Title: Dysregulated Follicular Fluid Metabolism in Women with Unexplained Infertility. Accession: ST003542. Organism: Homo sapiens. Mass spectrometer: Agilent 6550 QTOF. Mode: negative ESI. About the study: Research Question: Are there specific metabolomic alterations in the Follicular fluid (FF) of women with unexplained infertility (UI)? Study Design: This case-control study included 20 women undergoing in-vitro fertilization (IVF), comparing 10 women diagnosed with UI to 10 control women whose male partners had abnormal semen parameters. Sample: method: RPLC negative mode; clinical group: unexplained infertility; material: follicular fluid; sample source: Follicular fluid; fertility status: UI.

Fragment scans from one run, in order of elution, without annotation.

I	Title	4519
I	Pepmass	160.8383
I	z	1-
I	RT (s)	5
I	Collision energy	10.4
118.028   492 / 118.998   852 / 120.935   255 / 160.834   999
$$$$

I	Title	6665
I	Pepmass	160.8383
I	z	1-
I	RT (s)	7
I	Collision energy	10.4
118.025   205 / 160.840   999
$$$$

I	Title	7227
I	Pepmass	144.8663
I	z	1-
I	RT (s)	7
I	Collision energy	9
104.987   571 / 117.038   999 / 144.864   959
$$$$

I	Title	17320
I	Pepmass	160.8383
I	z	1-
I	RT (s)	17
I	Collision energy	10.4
118.028   999
$$$$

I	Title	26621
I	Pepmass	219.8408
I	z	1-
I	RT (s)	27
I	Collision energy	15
112.991   90 / 115.978   111 / 138.923   56 / 138.941   54 / 138.962   151
142.954   147 / 147.888   98 / 156.895   142 / 156.949   206 / 162.838   111
164.895   102 / 166.840   210 / 166.863   289 / 166.938   111 / 168.838   94
168.860   131 / 177.090   62 / 184.870   92 / 184.924   102 / 184.942   138
185.866   78 / 186.869   72 / 201.793   120 / 201.831   999 / 202.833   201
203.827   724 / 203.910   140 / 204.827   135
$$$$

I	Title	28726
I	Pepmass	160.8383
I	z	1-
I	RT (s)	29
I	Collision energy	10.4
116.978   101 / 118.027   68 / 129.862   223 / 143.854   231 / 160.839   999
$$$$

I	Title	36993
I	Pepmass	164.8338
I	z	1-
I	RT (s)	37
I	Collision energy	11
104.072   30 / 106.987   57 / 120.929   480 / 122.884   190 / 122.930   244
139.098   124 / 148.876   277 / 164.831   999
$$$$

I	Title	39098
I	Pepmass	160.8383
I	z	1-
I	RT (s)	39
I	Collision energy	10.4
118.028   93 / 118.910   85 / 143.863   73 / 160.839   999
$$$$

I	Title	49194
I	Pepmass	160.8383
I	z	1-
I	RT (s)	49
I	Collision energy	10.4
114.998   382 / 116.897   280 / 118.028   108 / 120.931   64 / 160.840   999
$$$$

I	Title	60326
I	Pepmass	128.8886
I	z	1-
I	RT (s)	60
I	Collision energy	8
100.791   80 / 128.888   999
$$$$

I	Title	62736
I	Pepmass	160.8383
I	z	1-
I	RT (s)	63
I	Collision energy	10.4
132.996   58 / 160.838   999
$$$$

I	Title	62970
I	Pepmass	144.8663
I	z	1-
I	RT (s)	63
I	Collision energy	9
102.948   142 / 104.966   55 / 144.864   999
$$$$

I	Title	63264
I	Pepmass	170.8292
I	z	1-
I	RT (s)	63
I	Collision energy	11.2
112.983   220 / 126.873   235 / 126.947   319 / 128.999   80 / 134.914   120
136.863   162 / 170.827   999
$$$$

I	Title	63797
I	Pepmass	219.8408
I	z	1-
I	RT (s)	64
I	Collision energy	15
102.945   182 / 104.976   184 / 112.975   56 / 120.919   119 / 120.935   328
128.892   223 / 132.884   121 / 138.934   180 / 140.959   212 / 141.865   143
146.864   175 / 154.906   365 / 164.832   487 / 164.894   270 / 165.037   333
166.830   244 / 166.862   940 / 166.880   349 / 168.856   196 / 185.856   203
201.830   680 / 203.807   771 / 203.829   999 / 203.999   137 / 206.814   162
$$$$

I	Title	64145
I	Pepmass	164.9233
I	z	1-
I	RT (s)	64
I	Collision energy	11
120.909   788 / 120.935   751 / 121.031   802 / 121.947   542 / 124.012   999
132.863   599
$$$$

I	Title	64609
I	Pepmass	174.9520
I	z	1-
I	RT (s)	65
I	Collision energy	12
120.982   463 / 141.865   999 / 156.911   281
$$$$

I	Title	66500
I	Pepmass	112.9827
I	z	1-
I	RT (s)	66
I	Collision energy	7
112.957   153 / 112.981   999 / 113.453   55
$$$$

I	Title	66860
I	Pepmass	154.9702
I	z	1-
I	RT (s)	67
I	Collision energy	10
112.901   340 / 112.980   999 / 114.129   315 / 114.901   444 / 125.862   587
126.900   393 / 128.900   417 / 136.981   732
$$$$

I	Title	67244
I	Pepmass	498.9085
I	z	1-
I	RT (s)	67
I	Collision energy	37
110.979   102 / 112.983   999 / 126.949   288 / 138.911   147 / 150.881   343
152.857   80 / 152.880   279 / 154.956   281 / 154.968   330 / 163.014   66
164.970   95 / 170.936   281 / 174.072   63 / 174.946   146 / 174.964   201
191.056   89 / 197.957   64 / 204.925   91 / 204.965   114 / 208.843   161
212.948   161 / 246.938   102 / 248.916   74 / 248.955   124 / 250.921   121
268.793   210 / 268.946   301 / 270.950   148
$$$$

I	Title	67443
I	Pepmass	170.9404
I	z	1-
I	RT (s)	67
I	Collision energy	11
105.960   61 / 112.983   999 / 128.948   564
$$$$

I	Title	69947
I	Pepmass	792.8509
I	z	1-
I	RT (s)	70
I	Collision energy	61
110.981   77 / 112.983   501 / 154.970   999 / 155.973   51 / 204.964   161
205.970   24 / 248.955   180
$$$$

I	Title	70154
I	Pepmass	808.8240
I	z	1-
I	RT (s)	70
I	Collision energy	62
110.981   30 / 112.983   687 / 152.880   23 / 154.969   999 / 155.973   34
170.939   26 / 195.048   22 / 204.966   228 / 248.952   177 / 268.791   24
$$$$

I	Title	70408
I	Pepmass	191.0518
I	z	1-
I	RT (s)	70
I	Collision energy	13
109.012   107 / 111.008   139 / 113.016   29 / 115.005   107 / 119.033   39
127.034   146 / 132.018   75 / 133.012   78 / 135.026   37 / 137.058   42
143.029   68 / 146.999   46 / 148.933   10 / 171.032   43 / 173.037   100
191.051   999
$$$$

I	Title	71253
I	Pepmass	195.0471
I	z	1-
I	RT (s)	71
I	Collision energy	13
103.973   95 / 112.983   93 / 117.094   44 / 126.892   151 / 129.003   63
129.015   172 / 130.021   213 / 137.001   204 / 152.976   196 / 160.835   332
166.994   286 / 167.069   57 / 195.047   999
$$$$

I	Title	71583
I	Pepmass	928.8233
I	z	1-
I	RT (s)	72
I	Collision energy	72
112.982   686 / 114.975   58 / 119.931   50 / 129.019   61 / 144.867   68
150.884   103 / 152.877   70 / 152.971   48 / 154.969   999 / 167.017   140
167.037   80 / 172.922   74 / 191.046   55 / 193.051   55 / 196.964   57
204.963   198 / 205.966   59 / 208.832   100 / 237.089   94 / 248.947   244
266.797   60 / 268.796   56 / 270.763   53 / 270.885   59 / 294.974   53
297.039   65 / 332.949   69 / 374.739   56
$$$$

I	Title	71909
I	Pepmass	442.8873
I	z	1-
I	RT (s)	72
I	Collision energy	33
102.952   133 / 110.978   115 / 112.954   195 / 112.983   753 / 128.032   112
128.947   135 / 135.024   63 / 144.868   103 / 146.978   104 / 150.883   66
154.941   180 / 154.970   999 / 169.958   71 / 170.938   208 / 170.985   60
191.052   213 / 195.045   78 / 210.032   157 / 211.021   95 / 212.039   74
218.950   74 / 242.982   56 / 243.014   74 / 248.961   115 / 250.922   68
250.996   57 / 266.894   66 / 267.018   57
$$$$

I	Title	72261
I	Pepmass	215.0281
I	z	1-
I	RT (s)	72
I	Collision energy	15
104.955   264 / 105.016   999 / 109.028   667 / 112.983   762 / 118.880   185
125.859   520 / 127.127   147 / 127.870   119 / 133.012   365 / 144.005   599
146.050   480 / 146.995   771 / 154.991   256 / 171.097   123 / 181.069   357
201.951   365
$$$$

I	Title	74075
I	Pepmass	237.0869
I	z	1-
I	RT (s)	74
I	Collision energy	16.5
106.977   44 / 144.850   11 / 144.870   30 / 152.019   10 / 161.040   9
163.026   11 / 164.014   11 / 175.014   10 / 193.061   33 / 194.067   8
201.801   12 / 207.076   37 / 237.086   999
$$$$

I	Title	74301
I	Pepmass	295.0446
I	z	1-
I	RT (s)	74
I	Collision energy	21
237.087   999 / 238.089   143 / 239.048   23 / 239.083   37
$$$$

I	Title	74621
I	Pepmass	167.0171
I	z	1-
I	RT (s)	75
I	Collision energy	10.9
102.953   174 / 107.012   325 / 120.955   122 / 120.996   53 / 121.032   383
122.017   268 / 123.012   46 / 124.012   999 / 125.011   446 / 125.022   449
132.844   171 / 139.001   268 / 139.973   313 / 167.016   326
$$$$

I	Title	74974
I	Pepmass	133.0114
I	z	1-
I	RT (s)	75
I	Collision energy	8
107.035   324 / 115.002   999 / 121.905   91
$$$$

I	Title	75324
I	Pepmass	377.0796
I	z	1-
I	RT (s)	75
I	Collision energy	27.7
101.020   999 / 102.018   770 / 109.028   326 / 113.022   894 / 114.961   400
115.037   672 / 117.018   489 / 119.015   600 / 119.032   678 / 124.037   919
130.037   498 / 146.864   372 / 153.083   474 / 160.057   366 / 162.991   361
164.023   414 / 174.068   399 / 190.925   413 / 191.052   561 / 191.944   396
200.045   491 / 204.970   539 / 215.972   420 / 222.950   344 / 225.974   371
237.086   434 / 245.938   505 / 247.058   443
$$$$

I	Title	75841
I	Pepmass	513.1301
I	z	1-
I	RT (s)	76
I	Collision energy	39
102.953   184 / 105.016   335 / 106.981   254 / 112.983   415 / 114.986   246
125.024   368 / 129.007   212 / 133.015   178 / 152.878   244 / 154.991   266
156.038   170 / 165.077   176 / 173.044   182 / 185.017   197 / 190.942   355
195.046   196 / 204.955   190 / 208.841   178 / 220.075   170 / 226.081   212
237.085   999 / 238.088   278 / 255.985   230 / 284.924   356 / 294.992   209
298.982   178 / 327.966   188 / 371.005   195
$$$$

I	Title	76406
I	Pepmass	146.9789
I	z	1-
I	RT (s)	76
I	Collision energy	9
104.958   708 / 130.021   999
$$$$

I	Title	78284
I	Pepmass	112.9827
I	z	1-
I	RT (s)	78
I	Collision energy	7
112.979   999
$$$$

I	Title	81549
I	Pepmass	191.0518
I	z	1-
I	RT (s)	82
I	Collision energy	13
100.010   83 / 102.991   36 / 108.043   43 / 111.008   144 / 111.041   67
118.922   59 / 127.033   171 / 128.987   47 / 132.992   59 / 133.008   52
133.044   105 / 133.982   46 / 136.903   56 / 137.021   69 / 138.941   58
147.016   39 / 151.029   124 / 156.957   36 / 158.815   162 / 158.842   999
160.838   236 / 164.045   51 / 172.923   90 / 172.944   57 / 173.004   82
173.045   55 / 177.006   49 / 191.052   439
$$$$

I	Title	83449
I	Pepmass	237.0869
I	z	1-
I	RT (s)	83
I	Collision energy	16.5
160.832   66 / 162.888   33 / 163.969   29 / 170.908   55 / 171.992   32
177.053   5 / 179.041   11 / 180.030   8 / 193.044   19 / 200.883   33
201.831   16 / 203.924   32 / 207.034   39 / 207.078   35 / 208.953   8
218.867   14 / 237.085   999
$$$$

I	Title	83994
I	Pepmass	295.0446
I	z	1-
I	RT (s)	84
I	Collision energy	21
106.976   42 / 120.984   23 / 166.045   25 / 190.999   30 / 207.075   33
214.919   25 / 217.905   24 / 237.087   999 / 238.090   77 / 239.063   22
246.802   39 / 276.852   24 / 276.933   26
$$$$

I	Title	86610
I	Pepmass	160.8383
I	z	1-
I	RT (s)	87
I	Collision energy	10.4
119.016   60 / 121.050   72 / 142.970   40 / 143.862   137 / 147.031   253
160.838   999
$$$$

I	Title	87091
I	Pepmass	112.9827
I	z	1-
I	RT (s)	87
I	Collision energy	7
112.971   274 / 112.982   999
$$$$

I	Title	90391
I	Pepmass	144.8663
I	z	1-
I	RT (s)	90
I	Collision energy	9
100.953   261 / 127.021   435 / 127.045   256 / 144.864   999
$$$$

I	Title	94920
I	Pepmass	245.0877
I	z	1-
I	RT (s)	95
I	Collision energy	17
103.009   343 / 116.032   999 / 120.954   174 / 129.054   198 / 131.071   161
132.920   157 / 140.983   160 / 142.060   317 / 143.066   175 / 144.856   341
154.913   322 / 155.912   173 / 158.058   143 / 158.943   316 / 159.089   199
178.990   323 / 186.046   136 / 194.971   233 / 200.918   150 / 201.100   153
202.064   176 / 202.088   238 / 202.956   189 / 203.075   461 / 204.078   333
210.939   174 / 219.021   259 / 229.871   136
$$$$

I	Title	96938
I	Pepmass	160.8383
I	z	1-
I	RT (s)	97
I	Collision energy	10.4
103.054   50 / 105.005   256 / 116.893   287 / 118.019   271 / 118.985   289
119.012   69 / 146.864   145 / 160.839   999
$$$$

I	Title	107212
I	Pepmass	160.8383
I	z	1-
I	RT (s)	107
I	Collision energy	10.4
132.993   76 / 137.605   249 / 160.836   999
$$$$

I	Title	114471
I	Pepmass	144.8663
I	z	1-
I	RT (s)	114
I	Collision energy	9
102.025   273 / 104.049   171 / 113.884   236 / 144.867   999
$$$$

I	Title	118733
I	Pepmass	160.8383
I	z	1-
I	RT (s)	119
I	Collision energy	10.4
114.114   37 / 160.838   999
$$$$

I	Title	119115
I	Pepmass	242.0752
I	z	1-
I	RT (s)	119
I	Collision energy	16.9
114.864   21 / 122.892   194 / 128.889   23 / 131.994   51 / 141.865   61
148.041   123 / 148.894   59 / 150.977   29 / 152.976   159 / 152.994   423
163.075   218 / 165.086   52 / 167.984   59 / 168.037   999 / 169.028   27
180.985   94 / 183.000   50 / 184.861   134 / 184.998   81 / 197.105   31
198.968   26 / 217.130   144 / 217.828   32 / 225.099   64 / 227.827   71
$$$$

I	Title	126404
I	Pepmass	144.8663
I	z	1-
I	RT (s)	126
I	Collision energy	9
122.510   999
$$$$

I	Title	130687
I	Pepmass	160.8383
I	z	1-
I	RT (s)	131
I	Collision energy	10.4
129.866   108 / 160.839   999
$$$$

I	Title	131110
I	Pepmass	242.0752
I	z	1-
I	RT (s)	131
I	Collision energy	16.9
104.937   78 / 116.040   287 / 128.995   140 / 136.029   23 / 136.983   93
138.022   184 / 148.048   138 / 152.964   65 / 152.991   367 / 153.996   62
163.074   29 / 168.036   999 / 169.042   88 / 182.985   274 / 199.030   313
204.986   238 / 205.254   32 / 207.064   106 / 208.927   171 / 222.950   114
222.976   310 / 226.830   57 / 242.072   444
$$$$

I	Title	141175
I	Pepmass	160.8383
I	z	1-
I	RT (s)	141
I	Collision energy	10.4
118.021   65 / 160.838   999
$$$$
